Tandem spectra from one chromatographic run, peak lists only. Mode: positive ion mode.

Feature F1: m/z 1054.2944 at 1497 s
    355.0697=100
    281.0510=86
    221.0842=84
    341.0174=67
    149.0447=60
    299.0614=59
    225.0427=50
    359.0284=43
    415.0364=36
    285.0096=36
    239.0950=24
    266.9988=23
    400.9843=21
    147.0655=18
    207.0322=18
    344.9760=15
    326.9659=12
    429.0883=12
    167.0552=7
    475.0025=6
    324.9863=5
    209.0116=5
    418.9949=5
    460.9500=4
    295.1033=4
    283.0304=3
    265.0194=3

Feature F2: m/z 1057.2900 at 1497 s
    221.0844=100
    149.0448=97
    281.0511=92
    355.0699=80
    299.0617=62
    225.0428=59
    341.0175=58
    356.0703=57
    357.0676=50
    282.0517=47
    359.0286=42
    342.0179=37
    222.0849=37
    285.0095=36
    300.0619=34
    343.0153=33
    283.0485=33
    147.0655=32
    239.0950=32
    360.0291=25
    207.0323=23
    416.0376=23
    301.0590=23
    266.9986=23
    361.0265=23
    415.0373=22
    226.0433=21
    358.0675=19
    223.0804=19
    286.0097=18
    227.0391=17
    417.0344=16
    150.0438=15
    344.9758=14
    287.0066=14
    400.9833=14

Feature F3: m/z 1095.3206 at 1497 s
    1077.6947=100
    1078.6541=45
    1035.8315=42
    1036.9413=39
    965.9409=27
    1001.8786=18
    1034.0271=18
    1011.6246=18
    1037.8805=17
    708.1099=15
    1079.8177=15
    839.2207=15
    355.1609=13
    261.9946=12
    880.7541=11
    1076.6940=11
    879.7001=11
    755.5784=10
    656.6170=10
    654.8062=10
    714.8355=9
    793.8721=9
    790.5538=8
    1051.8849=8
    863.9338=7
    894.7734=7
    895.7682=7
    805.7784=7
    823.5231=7
    1039.3848=7
    893.9110=7
    943.7834=7
    864.8691=7
    1054.6523=7
    681.3997=6
    878.8164=6

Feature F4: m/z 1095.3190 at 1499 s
    1077.9233=100
    1038.4088=79
    923.7760=78
    1078.8589=70
    485.3141=68
    879.6871=54
    962.6902=49
    1035.3940=40
    615.8650=40
    1043.8419=35
    747.7389=32
    1074.7728=30
    1036.1621=29
    887.5737=27
    977.8635=21
    559.8375=21
    1018.0331=21
    924.8494=20
    856.8197=19
    1007.9839=19
    933.5015=18
    1037.0295=17
    645.6868=17
    925.8166=16
    834.3522=15
    982.0161=11
    959.7559=8

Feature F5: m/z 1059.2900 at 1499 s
    221.0842=100
    149.0447=99
    357.0674=80
    281.0510=79
    283.0480=68
    355.0696=60
    225.0427=58
    356.0696=57
    299.0607=54
    282.0511=52
    343.0154=49
    223.0805=45
    222.0845=41
    342.0172=39
    358.0672=38
    361.0258=36
    301.0591=36
    341.0165=36
    285.0090=32
    151.0414=31
    300.0621=29
    287.0065=29
    226.0434=29
    227.0393=28
    417.0351=28
    359.0312=27
    239.0947=26
    344.0162=25
    360.0291=25
    147.0653=24
    284.0499=22
    207.0311=20
    150.0439=19
    286.0094=17
    418.0351=17
    415.0383=16

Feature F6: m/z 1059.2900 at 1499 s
    357.0330=100
    356.0372=73
    355.0538=63
    358.0423=58
    431.0386=47
    283.0146=39
    281.0006=37
    432.0450=35
    505.0469=35
    506.0710=34
    282.0202=32
    430.0715=31
    358.9943=29
    429.0465=21
    504.0798=20
    507.0997=18
    342.9733=17
    267.0686=17
    284.0459=17
    268.9845=17
    433.0433=15
    1042.1019=14
    341.1010=14
    342.0198=13
    502.9962=13
    267.9944=11
    343.9709=10
    326.9209=10
    360.0297=10
    508.1039=9
    250.9561=8
    284.9962=8
    579.1814=7
    344.9860=7
    269.9937=7
    416.9635=6

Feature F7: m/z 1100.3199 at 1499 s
    1050.9967=100
    1081.8705=48
    1074.9258=36
    1039.8552=25
    1075.9451=23
    1082.7131=23
    311.0996=22
    1012.8210=19
    1015.6943=18
    687.4597=17
    867.0185=15
    909.7648=14
    828.4182=14
    968.7938=13
    945.5311=11
    814.5948=9
    756.5013=8
    829.4199=8
    1038.6450=7
    1029.2369=6
    970.0410=6
    766.5638=5
    237.9097=5
    1023.0530=5
    285.0291=5
    938.9854=5
    533.1108=5

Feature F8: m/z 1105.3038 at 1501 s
    1077.4536=100
    1088.9481=97
    1087.9451=92
    1074.9203=90
    854.4780=89
    1070.1627=64
    1056.5513=61
    1019.3553=61
    1089.7377=53
    1059.8467=48
    1063.1440=47
    622.5051=44
    1020.6486=41
    1021.5657=41
    575.4710=40
    1076.0768=40
    843.5855=38
    944.6061=36
    673.4818=32
    936.7721=32
    893.5547=29
    433.0083=25
    559.3723=24
    1057.2616=22
    1062.3346=22
    539.4211=21
    957.9791=20
    1031.7889=20
    761.6367=20
    375.3060=19
    901.2811=19
    1060.9918=18
    831.6613=18
    438.2555=18
    939.1080=17
    1046.0957=16

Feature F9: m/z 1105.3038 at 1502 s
    1086.8541=100
    1074.5731=52
    1045.8806=33
    1088.0017=32
    1056.2134=31
    962.4843=24
    673.6028=20
    1019.9048=20
    851.9617=18
    1044.9054=16
    1076.0800=16
    1020.6604=15
    759.4383=15
    758.4025=14
    690.5734=14
    973.3707=13
    1016.9230=13
    1070.1467=12
    929.7212=12
    1057.9465=12
    1076.9879=12
    632.9247=12
    868.6754=11
    780.7596=11
    1071.5414=11
    1096.9952=11
    760.4560=11
    963.7872=10
    742.5230=10
    947.8453=10
    691.6108=10
    931.7062=9
    919.6862=9
    1027.8336=9
    982.2286=9
    1030.9972=9

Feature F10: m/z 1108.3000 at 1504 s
    1089.8992=100
    1050.1082=82
    1074.7937=65
    1090.8049=52
    1051.0128=50
    1047.1261=38
    1048.6863=37
    925.8453=35
    1062.0114=35
    1075.7494=32
    1076.8408=31
    958.8167=31
    977.7957=29
    1072.6260=29
    1022.7933=28
    1023.7313=27
    924.9905=22
    520.5952=20
    1020.1312=18
    963.7739=18
    1064.0920=17
    1080.2219=17
    1018.0416=17
    981.1973=14
    1015.7805=12
    757.9181=12
    502.6044=12
    936.7617=12
    1033.9816=12
    1008.1486=12
    950.6613=11
    698.7451=11
    1066.7437=11
    1047.7682=10
    761.6323=10
    456.2646=10

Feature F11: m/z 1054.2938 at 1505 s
    221.0841=100
    281.0508=92
    355.0696=88
    149.0447=73
    341.0171=67
    299.0616=61
    225.0426=50
    356.0708=48
    359.0281=42
    285.0100=36
    282.0512=36
    415.0360=34
    342.0168=30
    266.9984=26
    239.0937=25
    300.0619=23
    147.0657=21
    222.0850=21
    400.9850=20
    416.0380=18
    207.0329=16
    401.9808=13
    344.9747=12
    226.0433=12
    360.0248=11
    286.0107=9
    167.0559=9
    430.0867=7
    150.0424=7
    237.8730=6
    915.6654=6
    138.1028=6
    279.9041=6
    556.8972=6
    464.1812=6
    556.1042=6

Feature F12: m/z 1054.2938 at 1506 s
    355.0695=100
    281.0511=95
    221.0842=94
    341.0174=71
    149.0446=62
    299.0612=55
    225.0427=55
    359.0286=48
    285.0094=35
    415.0372=34
    239.0951=31
    400.9844=22
    147.0652=22
    207.0323=20
    266.9984=20
    344.9756=16
    326.9653=11
    429.0894=10
    167.0553=9
    418.9964=6
    475.0054=6
    209.0116=6
    322.1732=3

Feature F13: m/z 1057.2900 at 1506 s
    221.0841=100
    281.0507=83
    149.0447=81
    355.0690=75
    225.0428=57
    356.0694=48
    299.0615=46
    341.0160=46
    357.0656=42
    282.0515=39
    285.0092=39
    359.0266=36
    342.0176=33
    239.0951=26
    147.0653=26
    283.0489=25
    222.0855=25
    361.0239=23
    300.0606=21
    343.0173=21
    417.0341=20
    360.0266=19
    301.0591=19
    416.0355=17
    223.0801=17
    415.0362=15
    226.0434=15
    402.9831=15
    266.9979=14
    400.9830=13
    207.0330=13
    150.0444=12
    431.0858=11
    286.0078=11
    358.0643=10
    227.0394=9

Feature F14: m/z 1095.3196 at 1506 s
    1038.2393=100
    1079.0802=67
    1075.9698=57
    895.9388=52
    897.9008=48
    281.0863=48
    1037.2249=46
    983.9156=36
    884.1543=34
    917.1308=33
    1080.2163=26
    917.7836=26
    1077.8821=25
    728.6840=23
    719.2234=23
    1041.7992=20
    1024.0594=13
    882.8213=10
    1016.3471=9
    800.5510=8

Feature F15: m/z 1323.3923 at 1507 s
    237.0791=100
    238.0801=19
    223.0634=11
    239.0749=10
    311.0963=7
    207.0686=6
    149.0444=4
    224.0636=4
    550.9886=3
    381.1745=3
    481.7253=3
    838.3167=3
    342.2720=3

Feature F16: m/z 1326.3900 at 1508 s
    1277.1787=100
    1276.1693=20
    1055.1378=8
    1053.9298=4

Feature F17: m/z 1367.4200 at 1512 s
    857.4775=100
    1317.9935=92
    1319.0940=84
    1350.2257=68
    1110.1562=65
    1133.8069=65
    929.7985=57
    953.6714=49
    797.7255=47
    444.8678=44
    504.3241=44
    1313.8231=29
    1300.2235=28
    1033.7798=26
    515.5780=23
    1021.5562=22
    1178.1311=20
    1138.5922=20
    1123.2363=18
    824.6995=17
    1307.7388=17
    1320.9911=14
    1252.8702=12
    714.4694=11

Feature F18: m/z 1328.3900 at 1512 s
    237.0783=100
    238.0802=39
    239.0765=38
    902.7705=18
    260.1885=17
    670.5004=17
    312.1645=16
    552.6163=16
    1027.9099=15
    676.4196=15
    1222.0408=15
    593.7162=15
    544.6362=15
    853.9146=14
    240.1442=14
    859.8605=14
    459.3532=14
    171.8333=14
    227.2779=14
    664.0998=14
    424.6610=14
    179.2329=13
    389.4615=13
    965.3250=13
    364.2597=13
    1024.7716=13

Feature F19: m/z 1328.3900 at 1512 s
    1279.1759=100
    1278.4614=36
    1057.1411=6
    1277.2432=5
    1056.2439=4
    1055.1713=4

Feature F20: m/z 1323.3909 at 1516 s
    237.0792=100
    238.0800=22
    223.0630=14
    239.0772=9
    225.0451=8
    308.9355=6
    1288.8435=6
    956.4188=6
    524.0090=6
    585.1926=6
    244.1770=6
    817.5242=6
    410.9199=6
    675.0476=6
    443.7481=5
    165.8041=5
    565.3058=5
    241.9530=5
    409.4626=5
    169.1473=5
    345.7283=5
    642.9639=4

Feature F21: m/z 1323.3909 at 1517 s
    1274.1970=100
    673.6246=30
    672.6595=27
    1272.9119=8
    1052.3312=5
    1051.3191=3

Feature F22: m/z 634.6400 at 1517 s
    265.2720=100
    264.2688=76
    266.2742=28
    283.2825=22
    282.2792=16
    253.2721=12
    616.6365=10
    252.2686=10
    284.2848=7
    368.3891=7
    254.2757=4
    369.3918=3

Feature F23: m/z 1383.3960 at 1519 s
    237.0793=100
    238.0801=17
    223.0636=15
    163.0608=8
    207.0686=7
    149.0441=6
    281.0472=6
    225.0437=5
    207.0308=5
    367.2045=4
    820.2676=4
    684.2352=4
    460.9598=4
    957.9828=4
    676.4520=4
    1139.3766=4
    873.7020=4
    1046.4390=4
    188.1310=4
    293.9134=4
    297.0029=3
    164.8242=3
    652.5876=3
    275.2815=3
    207.0439=3
    386.1205=3

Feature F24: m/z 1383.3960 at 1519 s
    1334.4077=100
    1333.7849=61
    355.0689=12
    429.0748=10
    1112.2240=9
    1332.5007=7
    429.9963=5
    356.1153=4
    503.0562=4
    1110.9615=3
    504.0275=3

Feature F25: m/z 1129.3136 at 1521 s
    221.0841=100
    149.0447=75
    281.0509=75
    355.0694=74
    341.0174=70
    225.0426=62
    299.0613=52
    359.0285=37
    285.0090=33
    356.0698=28
    342.0178=27
    207.0320=25
    239.0949=25
    282.0513=23
    357.0676=23
    266.9989=22
    147.0653=20
    415.0373=19
    343.0156=19
    222.0835=15
    360.0297=15
    283.0497=14
    300.0611=14
    400.9833=14
    326.9638=12
    344.9752=12
    429.0882=12
    417.0327=12
    361.0280=11
    223.0797=11
    301.0583=10
    416.0406=10
    286.0104=10
    226.0424=9
    167.0546=9
    401.9844=8

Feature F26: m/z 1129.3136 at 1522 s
    221.0840=100
    281.0509=87
    355.0694=78
    149.0446=77
    341.0174=75
    225.0427=61
    359.0283=56
    299.0613=49
    285.0096=42
    356.0696=37
    342.0175=30
    239.0947=29
    282.0508=26
    266.9990=24
    415.0362=23
    400.9835=22
    207.0318=21
    147.0653=20
    222.0845=20
    360.0283=19
    344.9771=18
    300.0616=16
    429.0878=16
    286.0096=13
    401.9848=12
    416.0365=12
    226.0433=10
    430.0906=9
    326.9659=9
    418.9933=7
    167.0551=7
    324.9858=6
    267.9974=6
    150.0435=6
    240.0947=6
    209.0126=5

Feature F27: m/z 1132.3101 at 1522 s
    221.0839=100
    149.0447=98
    281.0511=79
    225.0427=76
    355.0699=69
    357.0674=62
    299.0612=59
    341.0170=57
    343.0158=52
    356.0703=46
    359.0291=43
    283.0478=43
    285.0093=42
    342.0175=41
    223.0806=40
    282.0513=38
    361.0253=37
    222.0846=34
    147.0654=33
    239.0943=33
    300.0612=28
    226.0427=27
    266.9980=26
    360.0300=26
    301.0585=25
    227.0386=24
    287.0066=19
    358.0669=18
    207.0322=18
    402.9824=18
    417.0345=17
    400.9816=16
    416.0390=16
    151.0416=15
    268.9950=15
    431.0847=14

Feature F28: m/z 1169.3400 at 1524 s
    1108.6963=100
    1150.7850=57
    811.4551=41
    1080.0580=37
    1067.1531=30
    1149.0254=29
    996.8877=20
    1092.8782=13
    399.3132=12
    1080.8235=11
    1106.8530=11
    847.6481=9
    841.9453=7
    1116.4644=7
    835.8082=6
    806.6240=6

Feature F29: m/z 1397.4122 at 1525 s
    237.0793=100
    238.0798=23
    223.0641=12
    207.0688=8
    239.0755=8
    311.0957=6
    163.0611=4
    149.0443=4
    281.0510=4
    221.0846=4
    299.0626=3

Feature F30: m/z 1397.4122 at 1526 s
    237.0791=100
    238.0795=17
    223.0632=11
    207.0686=6
    311.0966=4
    225.0419=4
    163.0594=4
    281.0520=3

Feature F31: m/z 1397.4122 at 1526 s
    1348.3732=100
    1347.7115=50
    1126.2969=11
    1125.5883=6
    1052.2920=4

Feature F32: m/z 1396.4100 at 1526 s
    1347.3021=100
    1346.4315=22
    1125.1923=14
    1051.2606=5

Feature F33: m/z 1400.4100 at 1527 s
    237.0792=100
    238.0796=32
    239.0751=21
    223.0641=9
    149.0445=5
    311.0976=5
    207.0699=5
    225.0411=5
    163.0610=5
    221.0856=4
    177.0212=3
    1310.8181=3
    819.5533=3

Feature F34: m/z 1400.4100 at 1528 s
    1351.1473=100
    1350.0994=15
    1129.1898=7
    1128.1750=3

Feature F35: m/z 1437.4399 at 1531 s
    1419.8970=100
    1401.3110=60
    1418.7839=55
    1393.5643=34
    1351.7816=34
    1102.0007=33
    1350.1604=32
    1373.3569=30
    1377.8954=26
    1263.0292=26
    1236.9424=26
    1073.6594=25
    1105.9761=25
    1344.5283=24
    1264.1670=23
    639.5944=22
    1388.9667=22
    1396.5105=22
    969.2190=21
    1304.1648=21
    1391.0051=20
    1152.8208=19
    1122.3893=17
    979.8599=16
    1052.8795=16
    1044.0344=15
    1352.7334=15
    599.1757=14
    1088.9880=14
    1392.5178=14
    1267.2732=14
    1387.8159=13
    1254.0026=13
    1400.5842=13
    840.6509=12
    1406.3126=12

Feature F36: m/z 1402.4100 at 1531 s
    237.0794=100
    238.0786=53
    239.0750=31
    649.8828=22
    240.0742=22
    1098.6425=18
    1054.8719=17
    310.7144=16
    1360.8341=16
    469.4851=16
    844.6463=15
    686.8627=14
    334.0698=14
    121.9028=14
    317.0699=13
    142.8687=13

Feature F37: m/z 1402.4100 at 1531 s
    1353.2318=100
    1352.4606=38
    1130.4974=7
    1131.3254=6
    1129.3391=6
    1351.0804=4

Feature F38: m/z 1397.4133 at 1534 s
    237.0792=100
    238.0799=14
    239.0751=11
    223.0633=8
    485.7900=5
    812.5485=5
    1123.8962=4
    313.9082=4
    102.8888=4
    221.7708=4
    225.8536=4
    1201.6721=4
    121.0353=4
    285.3281=4

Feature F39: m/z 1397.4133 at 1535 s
    237.0794=100
    223.0634=11
    238.0795=11
    311.0973=6
    225.0442=5
    1342.1427=4
    982.2518=4
    348.1870=4
    862.9081=4
    1368.0426=4
    205.1328=4
    1384.8177=4
    230.8072=4
    320.3716=4
    486.7271=3
    209.0438=3
    1243.2277=3
    262.9135=3

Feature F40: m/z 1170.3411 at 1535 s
    1162.3140=100
    1153.9680=90
    1127.2958=56
    1113.8534=54
    1135.3181=52
    919.5668=51
    1139.1785=51
    1111.5316=49
    599.6400=48
    869.7526=45
    1152.7875=29
    778.4382=29
    667.4617=27
    982.7646=25
    670.5771=24
    756.7983=24
    1000.9731=22
    995.8150=22
    1112.3171=21
    1069.1674=21
    999.8007=21
    1092.1753=16
    1038.6331=16
    980.8421=15
    1108.8988=13
    1023.0136=12
    1110.0931=8
    909.8236=8
    837.5930=7
    351.2034=7
    571.2285=6
    910.9723=6

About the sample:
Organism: Homo sapiens
MS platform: LTQ Velos ETD
Study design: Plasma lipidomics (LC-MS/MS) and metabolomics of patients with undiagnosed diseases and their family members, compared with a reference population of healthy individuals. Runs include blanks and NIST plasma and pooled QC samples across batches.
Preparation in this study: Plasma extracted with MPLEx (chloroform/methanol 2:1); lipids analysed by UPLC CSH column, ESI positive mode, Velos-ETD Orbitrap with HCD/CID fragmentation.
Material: blood plasma
Clinical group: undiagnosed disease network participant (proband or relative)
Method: LC-MS/MS lipidomics, positive mode
Title: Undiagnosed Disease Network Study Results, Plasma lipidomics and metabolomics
